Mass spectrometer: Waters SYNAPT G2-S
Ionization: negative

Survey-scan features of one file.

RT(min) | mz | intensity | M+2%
6.26 | 304.059 | 1.0e3 | -
6.26 | 191.074 | 8.8e2 | -
6.26 | 255.113 | 7.0e2 | -
6.26 | 216.125 | 6.3e2 | -
6.26 | 385.186 | 6.0e2 | -
6.26 | 308.097 | 3.8e2 | -
6.26 | 426.924 | 3.5e2 | -
6.27 | 399.056 | 2.6e3 | -
6.27 | 345.170 | 1.3e3 | -
6.27 | 390.064 | 1.0e3 | -
6.27 | 414.212 | 7.6e2 | -
6.27 | 279.126 | 6.5e2 | -
6.27 | 378.156 | 6.4e2 | -
6.27 | 528.261 | 5.2e2 | -
6.29 | 208.073 | 1.8e3 | -
6.29 | 313.120 | 5.3e2 | -
6.29 | 420.122 | 4.7e2 | -
6.29 | 163.039 | 3.7e2 | -
6.29 | 345.141 | 3.7e2 | -
6.31 | 125.097 | 2.4e3 | -
6.31 | 345.054 | 2.1e3 | -
6.31 | 271.050 | 1.4e3 | -
6.31 | 413.041 | 1.3e3 | -
6.31 | 231.124 | 1.1e3 | -
6.31 | 269.045 | 7.5e2 | -
6.31 | 169.087 | 4.8e2 | -
6.32 | 213.113 | 1.1e3 | -
6.32 | 315.098 | 9.8e2 | -
6.32 | 169.124 | 8.7e2 | -
6.32 | 151.113 | 7.8e2 | -
6.32 | 556.307 | 6.9e2 | -
6.32 | 629.209 | 5.6e2 | -
6.32 | 237.112 | 5.4e2 | -
6.32 | 271.028 | 4.3e2 | -
6.34 | 239.090 | 1.0e3 | -
6.34 | 209.040 | 9.1e2 | -
6.34 | 290.064 | 6.0e2 | -
6.34 | 978.452 | 4.1e2 | -
6.34 | 363.181 | 3.5e2 | -
6.36 | 138.020 | 9.7e2 | -
